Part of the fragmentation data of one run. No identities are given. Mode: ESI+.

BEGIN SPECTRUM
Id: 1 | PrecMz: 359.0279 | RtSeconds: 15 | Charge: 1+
mz[73.047]=182
mz[75.044]=50
mz[91.058]=999
mz[92.057]=186
mz[92.061]=145
mz[93.055]=308
mz[94.058]=24
mz[218.988]=222
mz[218.990]=47
mz[270.975]=24
mz[271.975]=29
mz[285.010]=34
mz[286.009]=59
mz[287.007]=185
mz[287.009]=28
mz[287.013]=30
mz[288.006]=222
mz[288.010]=65
mz[289.003]=72
mz[303.330]=71
mz[306.017]=41
mz[306.021]=26
END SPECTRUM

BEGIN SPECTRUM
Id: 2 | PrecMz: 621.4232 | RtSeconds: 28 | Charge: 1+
mz[72.991]=67
mz[74.097]=999
mz[75.100]=72
mz[160.963]=64
mz[183.162]=928
mz[185.159]=109
mz[218.994]=72
mz[218.996]=194
mz[218.998]=527
mz[219.000]=217
mz[219.002]=82
mz[219.023]=96
mz[219.025]=71
mz[219.027]=322
mz[219.028]=522
mz[219.030]=262
mz[219.032]=121
mz[219.160]=63
mz[247.243]=64
mz[266.854]=60
mz[271.147]=59
mz[276.796]=64
mz[298.290]=64
mz[303.329]=224
mz[325.372]=61
mz[363.962]=64
mz[382.409]=65
mz[386.335]=59
mz[414.967]=58
mz[435.332]=62
mz[447.828]=61
mz[481.353]=69
mz[552.448]=58
mz[561.698]=59
mz[563.124]=64
mz[616.518]=69
END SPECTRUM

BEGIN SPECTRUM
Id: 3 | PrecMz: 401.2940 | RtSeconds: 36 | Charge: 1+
mz[74.097]=999
mz[147.186]=41
mz[183.162]=120
mz[219.001]=70
mz[219.002]=105
mz[303.329]=30
END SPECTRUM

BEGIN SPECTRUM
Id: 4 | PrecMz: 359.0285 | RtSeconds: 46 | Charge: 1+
mz[73.047]=202
mz[74.097]=34
mz[75.044]=24
mz[80.948]=30
mz[89.910]=25
mz[91.058]=999
mz[92.057]=182
mz[92.061]=98
mz[93.055]=189
mz[218.023]=69
mz[218.025]=296
mz[218.027]=38
mz[218.029]=61
mz[218.030]=132
mz[218.031]=171
mz[218.033]=104
mz[245.157]=20
mz[286.009]=46
mz[287.007]=145
mz[287.962]=20
mz[288.006]=148
mz[288.010]=62
mz[289.003]=44
mz[303.330]=103
mz[305.017]=33
mz[312.033]=21
mz[342.997]=53
mz[343.997]=31
mz[344.976]=58
mz[359.028]=387
END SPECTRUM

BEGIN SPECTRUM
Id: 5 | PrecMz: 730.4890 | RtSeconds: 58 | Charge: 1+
mz[60.048]=61
mz[66.053]=63
mz[74.097]=271
mz[91.058]=227
mz[93.131]=60
mz[113.129]=62
mz[130.852]=60
mz[130.973]=71
mz[147.186]=91
mz[167.055]=172
mz[183.162]=569
mz[185.159]=119
mz[203.775]=62
mz[218.997]=999
mz[223.866]=65
mz[239.095]=67
mz[291.314]=68
mz[299.062]=84
mz[303.331]=301
mz[332.692]=60
mz[341.076]=66
mz[347.872]=66
mz[352.772]=65
mz[363.656]=62
mz[409.924]=65
mz[439.812]=62
mz[491.190]=62
mz[546.000]=63
mz[568.290]=60
mz[584.677]=60
mz[603.731]=65
mz[607.031]=67
mz[619.146]=61
mz[659.034]=69
mz[670.214]=61
mz[687.301]=60
END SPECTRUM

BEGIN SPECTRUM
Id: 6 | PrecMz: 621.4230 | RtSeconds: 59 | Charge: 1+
mz[74.097]=999
mz[75.100]=84
mz[80.948]=82
mz[140.154]=69
mz[147.186]=155
mz[183.162]=836
mz[184.166]=81
mz[185.159]=190
mz[196.977]=67
mz[216.893]=199
mz[216.894]=185
mz[216.898]=85
mz[219.005]=124
mz[219.007]=232
mz[219.008]=531
mz[219.010]=735
mz[219.012]=413
mz[219.015]=165
mz[219.038]=212
mz[219.040]=132
mz[220.198]=72
mz[280.796]=76
mz[297.301]=81
mz[298.927]=72
mz[303.330]=362
mz[313.153]=68
mz[491.530]=67
mz[492.231]=82
mz[499.661]=75
mz[515.290]=68
mz[531.896]=74
mz[536.607]=85
mz[537.105]=77
mz[549.123]=70
mz[568.339]=68
mz[591.837]=68
END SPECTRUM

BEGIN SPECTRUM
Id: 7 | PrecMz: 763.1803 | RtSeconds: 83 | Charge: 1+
mz[80.948]=47
mz[96.922]=31
mz[112.896]=42
mz[132.987]=185
mz[216.024]=24
mz[244.079]=100
mz[303.331]=28
mz[313.975]=22
mz[336.067]=76
mz[354.077]=999
mz[354.115]=471
mz[355.081]=142
mz[355.118]=74
mz[356.092]=31
mz[412.036]=129
mz[412.074]=77
mz[414.033]=32
mz[414.050]=23
mz[414.070]=23
mz[469.995]=32
mz[471.992]=24
mz[763.177]=102
END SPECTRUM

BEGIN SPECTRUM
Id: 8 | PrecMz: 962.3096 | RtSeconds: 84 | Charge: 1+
mz[80.948]=520
mz[82.945]=228
mz[96.922]=460
mz[112.896]=359
mz[114.893]=107
mz[132.987]=329
mz[150.014]=107
mz[191.077]=115
mz[198.862]=235
mz[218.999]=163
mz[219.001]=999
mz[244.079]=168
mz[254.824]=151
mz[256.821]=404
mz[257.949]=107
mz[258.818]=329
mz[260.815]=199
mz[303.329]=107
mz[303.331]=124
mz[314.779]=140
mz[316.776]=175
mz[354.077]=587
mz[354.115]=429
mz[354.869]=187
mz[370.051]=447
mz[374.735]=275
mz[430.697]=132
mz[432.694]=278
mz[433.822]=157
mz[434.691]=283
mz[435.819]=147
mz[436.688]=103
mz[470.786]=94
mz[490.652]=117
mz[550.608]=145
mz[552.605]=112
END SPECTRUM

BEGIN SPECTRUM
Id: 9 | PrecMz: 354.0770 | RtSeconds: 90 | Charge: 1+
mz[62.982]=59
mz[73.047]=37
mz[84.081]=21
mz[91.058]=192
mz[104.009]=62
mz[104.993]=169
mz[110.072]=32
mz[132.987]=999
mz[133.991]=23
mz[144.040]=27
mz[146.019]=90
mz[156.077]=43
mz[172.035]=67
mz[177.031]=59
mz[216.025]=180
mz[221.057]=21
mz[226.069]=112
mz[244.079]=331
mz[251.068]=91
mz[285.010]=101
mz[303.020]=23
mz[336.067]=110
mz[354.077]=135
END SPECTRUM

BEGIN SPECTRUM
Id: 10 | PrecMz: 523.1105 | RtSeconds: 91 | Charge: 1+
mz[129.102]=70
mz[219.003]=27
mz[219.027]=114
mz[233.058]=31
mz[237.038]=42
mz[240.134]=24
mz[249.052]=40
mz[251.068]=264
mz[255.001]=28
mz[258.145]=317
mz[267.063]=24
mz[273.037]=123
mz[273.050]=146
mz[291.048]=999
mz[292.049]=89
mz[292.051]=60
mz[307.035]=39
mz[309.059]=120
mz[311.027]=35
mz[312.030]=41
mz[314.064]=29
mz[361.045]=27
mz[379.056]=252
mz[433.066]=20
mz[451.077]=158
END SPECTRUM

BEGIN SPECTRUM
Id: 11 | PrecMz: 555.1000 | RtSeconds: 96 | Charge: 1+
mz[177.031]=30
mz[232.966]=29
mz[233.057]=83
mz[250.977]=82
mz[251.068]=960
mz[252.071]=69
mz[271.034]=67
mz[289.045]=999
mz[290.048]=68
mz[304.987]=276
mz[305.010]=62
mz[322.998]=41
mz[323.020]=205
END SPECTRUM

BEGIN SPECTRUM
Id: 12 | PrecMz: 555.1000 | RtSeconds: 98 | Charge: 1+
mz[251.068]=164
mz[252.071]=21
mz[271.034]=68
mz[289.045]=999
mz[290.048]=114
mz[304.987]=41
mz[305.010]=25
mz[323.020]=74
mz[539.066]=30
END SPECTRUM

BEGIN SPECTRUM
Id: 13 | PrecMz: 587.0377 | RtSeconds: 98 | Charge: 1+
mz[205.063]=97
mz[231.042]=59
mz[248.961]=44
mz[249.052]=999
mz[250.056]=65
mz[266.972]=78
mz[267.063]=197
mz[290.972]=31
mz[293.995]=27
mz[295.003]=65
mz[302.972]=30
mz[308.982]=60
mz[311.961]=143
mz[320.982]=384
mz[329.971]=41
mz[338.993]=298
mz[367.987]=31
mz[368.995]=58
mz[384.954]=27
mz[385.998]=46
mz[395.982]=40
mz[411.977]=113
mz[449.993]=95
mz[463.037]=35
mz[468.003]=181
mz[469.007]=29
mz[478.996]=32
mz[497.006]=62
mz[507.027]=77
mz[524.030]=30
mz[525.037]=119
mz[551.017]=43
mz[568.019]=62
mz[569.027]=243
mz[570.031]=33
mz[587.038]=300
END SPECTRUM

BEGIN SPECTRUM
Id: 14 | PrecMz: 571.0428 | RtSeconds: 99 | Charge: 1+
mz[219.123]=22
mz[249.052]=24
mz[251.068]=255
mz[252.071]=21
mz[261.020]=28
mz[286.999]=24
mz[304.987]=26
mz[305.010]=343
mz[320.982]=86
mz[323.020]=999
mz[324.024]=56
mz[338.993]=112
mz[341.031]=52
mz[346.036]=38
mz[497.006]=58
mz[509.065]=38
mz[553.055]=88
END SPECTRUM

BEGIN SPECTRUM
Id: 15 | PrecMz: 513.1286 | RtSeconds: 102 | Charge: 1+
mz[70.066]=22
mz[159.021]=29
mz[161.036]=73
mz[177.031]=107
mz[233.057]=213
mz[251.068]=99
mz[263.068]=22
mz[266.972]=34
mz[281.079]=28
mz[308.982]=26
mz[320.982]=133
mz[335.089]=999
mz[336.092]=106
mz[338.993]=100
mz[513.129]=124
END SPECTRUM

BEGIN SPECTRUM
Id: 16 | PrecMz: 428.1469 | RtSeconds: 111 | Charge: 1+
mz[73.047]=29
mz[91.058]=110
mz[110.072]=29
mz[156.998]=26
mz[167.056]=57
mz[182.977]=44
mz[188.107]=999
mz[189.110]=101
mz[223.008]=40
mz[225.024]=49
mz[234.113]=31
mz[241.019]=41
mz[251.003]=36
mz[266.998]=34
mz[294.993]=22
mz[320.972]=29
mz[338.983]=31
mz[359.028]=121
mz[364.962]=26
mz[428.147]=46
END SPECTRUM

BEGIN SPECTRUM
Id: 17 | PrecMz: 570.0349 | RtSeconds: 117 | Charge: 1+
mz[177.031]=26
mz[217.256]=45
mz[217.263]=26
mz[233.057]=47
mz[247.990]=37
mz[248.961]=31
mz[249.052]=104
mz[251.068]=622
mz[266.972]=91
mz[267.063]=32
mz[290.972]=38
mz[293.995]=119
mz[295.003]=61
mz[296.002]=28
mz[302.972]=46
mz[304.987]=60
mz[308.982]=157
mz[311.961]=83
mz[320.119]=25
mz[320.982]=727
mz[321.986]=26
mz[323.020]=50
mz[323.997]=21
mz[329.971]=23
mz[338.993]=999
mz[339.996]=52
mz[342.008]=23
mz[362.009]=38
mz[368.995]=97
mz[385.998]=37
mz[424.013]=35
mz[468.003]=40
mz[478.996]=24
mz[497.006]=585
mz[498.009]=58
mz[499.022]=31
END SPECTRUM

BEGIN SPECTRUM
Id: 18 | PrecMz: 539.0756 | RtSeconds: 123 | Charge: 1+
mz[216.994]=102
mz[235.004]=238
mz[289.015]=624
mz[290.018]=34
mz[307.025]=999
mz[308.029]=62
mz[330.041]=51
END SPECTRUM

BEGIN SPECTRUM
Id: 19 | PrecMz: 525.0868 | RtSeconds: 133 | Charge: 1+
mz[101.071]=48
mz[110.072]=23
mz[120.081]=29
mz[129.102]=39
mz[161.036]=53
mz[177.031]=35
mz[194.995]=25
mz[218.816]=25
mz[233.057]=174
mz[251.068]=999
mz[252.071]=76
mz[257.015]=42
mz[258.145]=29
mz[275.026]=43
mz[291.048]=48
mz[292.049]=47
mz[292.051]=41
mz[293.045]=57
mz[295.003]=32
mz[329.036]=48
mz[347.047]=134
mz[365.058]=23
mz[417.044]=26
mz[435.055]=43
mz[451.050]=34
mz[489.066]=31
mz[507.076]=68
END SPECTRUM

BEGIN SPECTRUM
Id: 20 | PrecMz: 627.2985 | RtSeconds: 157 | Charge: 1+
mz[70.066]=44
mz[84.081]=248
mz[116.071]=29
mz[129.102]=999
mz[130.106]=33
mz[143.082]=33
mz[161.092]=34
mz[189.087]=29
mz[195.113]=49
mz[213.123]=50
mz[219.039]=23
mz[230.150]=51
mz[240.134]=72
mz[258.145]=20
mz[290.135]=57
mz[293.113]=30
mz[299.171]=34
mz[317.182]=35
mz[387.187]=202
mz[428.214]=41
mz[439.219]=48
mz[446.224]=95
mz[593.147]=24
mz[627.298]=24
END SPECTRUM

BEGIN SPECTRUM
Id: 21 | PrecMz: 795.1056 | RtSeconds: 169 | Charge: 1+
mz[161.036]=82
mz[187.052]=81
mz[215.047]=105
mz[233.057]=451
mz[251.068]=635
mz[294.984]=49
mz[303.330]=303
mz[312.995]=264
mz[331.006]=301
mz[366.009]=55
mz[367.006]=258
mz[385.016]=146
mz[403.034]=92
mz[409.008]=51
mz[411.023]=46
mz[437.003]=130
mz[437.039]=76
mz[447.024]=272
mz[455.013]=360
mz[456.017]=53
mz[465.034]=158
mz[471.008]=177
mz[472.011]=48
mz[473.024]=110
mz[481.029]=93
mz[483.044]=52
mz[491.013]=91
mz[499.039]=132
mz[508.028]=58
mz[509.024]=846
mz[510.027]=101
mz[526.038]=67
mz[527.035]=999
mz[528.038]=119
mz[545.045]=231
mz[720.474]=48
END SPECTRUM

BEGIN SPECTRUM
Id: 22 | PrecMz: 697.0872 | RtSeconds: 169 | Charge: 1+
mz[129.102]=21
mz[159.021]=37
mz[175.016]=103
mz[177.031]=85
mz[203.047]=55
mz[219.029]=43
mz[251.068]=35
mz[375.005]=21
mz[391.000]=173
mz[429.016]=47
mz[447.027]=481
mz[448.030]=31
mz[465.037]=999
mz[466.040]=52
mz[488.053]=23
mz[679.077]=69
mz[697.087]=790
END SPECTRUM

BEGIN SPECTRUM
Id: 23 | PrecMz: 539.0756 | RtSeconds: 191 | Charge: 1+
mz[70.066]=20
mz[102.055]=38
mz[110.072]=27
mz[129.066]=32
mz[136.076]=59
mz[216.994]=79
mz[235.004]=228
mz[253.093]=60
mz[254.096]=36
mz[258.108]=29
mz[289.015]=591
mz[290.018]=26
mz[307.025]=999
mz[308.029]=63
mz[330.041]=44
END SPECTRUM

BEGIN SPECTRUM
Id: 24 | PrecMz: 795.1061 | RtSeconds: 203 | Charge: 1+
mz[129.102]=83
mz[161.036]=142
mz[187.052]=92
mz[215.047]=92
mz[233.057]=444
mz[234.061]=52
mz[251.068]=653
mz[294.985]=73
mz[303.329]=117
mz[303.331]=172
mz[311.999]=64
mz[312.995]=162
mz[331.006]=274
mz[351.011]=51
mz[367.006]=425
mz[385.016]=173
mz[390.998]=50
mz[437.003]=103
mz[437.039]=53
mz[447.024]=329
mz[452.998]=130
mz[455.013]=344
mz[456.018]=57
mz[465.034]=342
mz[471.008]=59
mz[473.024]=168
mz[481.029]=85
mz[491.013]=120
mz[499.040]=69
mz[508.028]=90
mz[509.024]=995
mz[510.028]=72
mz[527.035]=999
mz[528.038]=83
mz[545.045]=333
mz[793.484]=58
END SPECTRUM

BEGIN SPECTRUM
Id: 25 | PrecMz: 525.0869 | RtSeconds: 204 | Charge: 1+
mz[161.036]=50
mz[177.031]=42
mz[233.057]=175
mz[251.068]=999
mz[252.071]=75
mz[257.015]=46
mz[275.026]=43
mz[291.048]=47
mz[292.049]=48
mz[292.051]=35
mz[293.045]=68
mz[329.036]=47
mz[347.047]=121
mz[417.044]=23
mz[435.055]=36
mz[451.050]=29
mz[489.065]=31
mz[507.076]=78
END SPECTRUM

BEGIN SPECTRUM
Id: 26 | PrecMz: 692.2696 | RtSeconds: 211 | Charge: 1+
mz[70.066]=30
mz[76.918]=29
mz[84.081]=75
mz[110.072]=29
mz[129.102]=262
mz[131.026]=33
mz[143.026]=35
mz[159.021]=103
mz[159.092]=25
mz[161.036]=218
mz[173.036]=29
mz[175.087]=34
mz[177.031]=279
mz[203.082]=41
mz[213.123]=38
mz[219.035]=35
mz[219.036]=123
mz[221.092]=61
mz[222.124]=39
mz[231.042]=22
mz[233.057]=912
mz[234.061]=55
mz[240.134]=112
mz[249.052]=241
mz[303.330]=37
mz[379.118]=22
mz[391.141]=31
mz[407.136]=41
mz[435.132]=24
mz[453.142]=192
mz[454.145]=46
mz[602.237]=26
mz[620.248]=66
mz[648.279]=25
mz[674.259]=43
mz[692.269]=999
END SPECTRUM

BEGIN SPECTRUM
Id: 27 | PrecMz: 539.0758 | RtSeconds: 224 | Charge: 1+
mz[70.066]=20
mz[129.102]=37
mz[216.994]=100
mz[219.039]=26
mz[235.004]=237
mz[253.015]=21
mz[289.015]=587
mz[290.018]=31
mz[307.025]=999
mz[308.029]=61
mz[330.041]=40
mz[467.055]=20
END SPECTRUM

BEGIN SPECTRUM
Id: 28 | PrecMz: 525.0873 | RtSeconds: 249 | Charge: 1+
mz[70.066]=34
mz[72.081]=26
mz[84.081]=21
mz[86.097]=27
mz[129.102]=31
mz[161.036]=53
mz[177.031]=35
mz[219.040]=21
mz[219.042]=41
mz[219.044]=26
mz[233.057]=151
mz[251.068]=999
mz[252.071]=65
mz[257.015]=37
mz[275.026]=38
mz[291.048]=40
mz[292.049]=47
mz[292.051]=32
mz[293.045]=73
mz[329.036]=45
mz[347.047]=125
mz[417.044]=20
mz[435.055]=62
mz[451.050]=41
mz[489.066]=28
mz[507.076]=85
END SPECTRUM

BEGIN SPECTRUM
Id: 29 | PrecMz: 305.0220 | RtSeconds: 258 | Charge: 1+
mz[70.066]=22
mz[84.081]=19
mz[199.013]=50
mz[217.134]=18
mz[232.966]=58
mz[233.001]=29
mz[245.129]=149
mz[246.132]=27
mz[250.977]=65
mz[250.999]=33
mz[271.034]=700
mz[272.038]=64
mz[287.150]=24
mz[305.022]=999
END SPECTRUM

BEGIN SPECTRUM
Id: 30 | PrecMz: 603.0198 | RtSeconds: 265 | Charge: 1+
mz[70.066]=32
mz[217.235]=33
mz[217.237]=34
mz[217.242]=26
mz[217.243]=26
mz[266.976]=105
mz[286.999]=34
mz[302.976]=59
mz[305.010]=55
mz[320.987]=374
mz[321.990]=22
mz[323.020]=64
mz[338.997]=999
mz[340.001]=48
mz[357.008]=37
mz[362.013]=36
mz[569.032]=28
END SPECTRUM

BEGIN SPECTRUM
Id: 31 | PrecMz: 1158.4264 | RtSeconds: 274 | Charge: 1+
mz[126.055]=71
mz[138.055]=70
mz[217.122]=158
mz[217.123]=412
mz[217.125]=999
mz[217.127]=204
mz[217.129]=131
mz[217.156]=111
mz[217.158]=186
mz[217.159]=486
mz[217.161]=618
mz[217.162]=405
mz[217.164]=161
mz[217.165]=83
mz[217.167]=82
mz[249.098]=245
mz[251.068]=164
mz[303.331]=388
mz[321.302]=64
mz[326.146]=88
mz[383.167]=136
mz[422.178]=122
mz[428.387]=64
mz[440.189]=110
mz[574.237]=70
mz[631.258]=66
mz[660.274]=421
mz[661.277]=206
mz[688.280]=233
mz[689.283]=68
mz[793.798]=65
mz[834.213]=68
mz[890.353]=69
mz[908.365]=369
mz[909.367]=178
mz[917.719]=67
END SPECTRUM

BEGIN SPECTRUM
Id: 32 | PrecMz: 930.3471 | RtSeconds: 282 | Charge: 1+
mz[80.918]=25
mz[213.123]=24
mz[249.098]=20
mz[303.329]=25
mz[303.332]=20
mz[423.160]=21
mz[454.181]=22
mz[471.160]=23
mz[480.181]=144
mz[511.203]=37
mz[568.212]=20
mz[568.224]=27
mz[625.245]=66
mz[653.240]=36
mz[670.267]=42
mz[671.251]=80
mz[672.254]=20
mz[682.256]=51
mz[682.267]=121
mz[683.270]=30
mz[710.262]=112
mz[718.279]=21
mz[727.288]=25
mz[728.272]=999
mz[729.276]=258
mz[868.346]=54
mz[884.341]=21
mz[886.357]=31
mz[912.336]=41
mz[930.346]=864
END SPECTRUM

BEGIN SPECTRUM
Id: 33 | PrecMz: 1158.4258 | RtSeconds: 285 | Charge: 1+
mz[155.082]=112
mz[212.103]=127
mz[217.852]=121
mz[217.853]=562
mz[217.856]=713
mz[217.857]=207
mz[217.859]=124
mz[217.883]=145
mz[217.885]=276
mz[217.886]=513
mz[217.888]=476
mz[217.889]=196
mz[221.092]=128
mz[221.103]=158
mz[249.098]=503
mz[251.068]=130
mz[269.124]=213
mz[278.114]=134
mz[303.329]=268
mz[303.332]=132
mz[326.146]=240
mz[383.167]=262
mz[403.172]=169
mz[422.178]=194
mz[440.189]=110
mz[460.194]=190
mz[517.215]=133
mz[631.258]=138
mz[642.263]=181
mz[660.274]=999
mz[661.277]=346
mz[688.280]=435
mz[689.283]=123
mz[890.354]=166
mz[908.365]=746
mz[909.369]=436
END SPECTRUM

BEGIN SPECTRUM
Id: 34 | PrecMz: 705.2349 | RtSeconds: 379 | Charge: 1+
mz[70.066]=31
mz[263.106]=27
mz[358.137]=67
mz[441.157]=51
mz[493.277]=21
mz[538.227]=59
mz[568.225]=42
mz[584.215]=44
mz[596.257]=80
mz[624.210]=162
mz[625.214]=27
mz[641.236]=999
mz[642.240]=206
mz[705.235]=98
END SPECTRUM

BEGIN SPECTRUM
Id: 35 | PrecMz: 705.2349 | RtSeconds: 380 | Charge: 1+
mz[70.066]=29
mz[217.790]=26
mz[358.137]=69
mz[397.185]=21
mz[441.157]=50
mz[493.277]=21
mz[538.228]=72
mz[540.243]=28
mz[568.226]=42
mz[584.215]=53
mz[596.257]=85
mz[597.260]=30
mz[624.210]=144
mz[625.214]=50
mz[641.237]=999
mz[642.240]=355
mz[643.233]=30
mz[643.243]=33
mz[705.235]=88
END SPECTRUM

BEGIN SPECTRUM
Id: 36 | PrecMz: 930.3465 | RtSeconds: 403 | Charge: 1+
mz[80.918]=20
mz[219.026]=37
mz[219.027]=39
mz[326.107]=18
mz[393.113]=17
mz[454.181]=22
mz[471.160]=26
mz[480.181]=79
mz[511.203]=30
mz[528.182]=20
mz[568.224]=26
mz[625.245]=37
mz[670.267]=40
mz[671.251]=55
mz[682.256]=80
mz[682.267]=46
mz[710.262]=42
mz[728.272]=692
mz[729.276]=134
mz[868.346]=21
mz[912.336]=23
mz[930.347]=999
END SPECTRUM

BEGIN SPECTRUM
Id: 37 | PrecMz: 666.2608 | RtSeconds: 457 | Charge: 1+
mz[70.066]=61
mz[74.028]=20
mz[84.081]=36
mz[129.102]=30
mz[136.076]=206
mz[221.092]=93
mz[239.085]=57
mz[267.080]=42
mz[303.330]=25
mz[324.101]=60
mz[326.107]=20
mz[377.154]=30
mz[383.129]=24
mz[423.160]=59
mz[434.176]=21
mz[462.171]=59
mz[480.181]=999
mz[481.185]=108
mz[648.250]=26
mz[666.261]=699
END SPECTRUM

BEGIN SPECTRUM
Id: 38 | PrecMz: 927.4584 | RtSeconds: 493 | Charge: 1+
mz[95.939]=40
mz[303.330]=29
mz[405.284]=30
mz[533.342]=20
mz[619.354]=20
mz[692.406]=21
mz[734.417]=25
mz[760.433]=23
mz[806.438]=35
mz[807.397]=28
mz[845.450]=22
mz[863.460]=999
mz[864.463]=322
mz[927.458]=162
END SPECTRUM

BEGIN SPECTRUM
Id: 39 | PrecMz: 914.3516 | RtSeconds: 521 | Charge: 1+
mz[80.918]=31
mz[454.181]=23
mz[480.181]=115
mz[511.203]=33
mz[568.224]=37
mz[625.245]=39
mz[666.261]=79
mz[671.251]=66
mz[682.267]=36
mz[710.262]=37
mz[728.272]=998
mz[729.276]=218
mz[914.351]=999
END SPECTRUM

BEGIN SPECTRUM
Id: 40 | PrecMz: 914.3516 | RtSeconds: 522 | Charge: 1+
mz[80.918]=27
mz[218.090]=36
mz[393.113]=22
mz[454.181]=21
mz[480.181]=135
mz[481.185]=22
mz[511.202]=41
mz[568.224]=44
mz[625.245]=46
mz[653.240]=20
mz[666.260]=72
mz[671.251]=107
mz[672.254]=23
mz[682.267]=37
mz[710.262]=39
mz[728.272]=999
mz[729.276]=293
mz[730.279]=27
mz[914.351]=959
END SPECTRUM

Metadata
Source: Vipera
Instrument: Q Exactive HF
Preparation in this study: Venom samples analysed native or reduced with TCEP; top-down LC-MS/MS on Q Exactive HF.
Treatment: reduced with TCEP
Material: venom
Dataset: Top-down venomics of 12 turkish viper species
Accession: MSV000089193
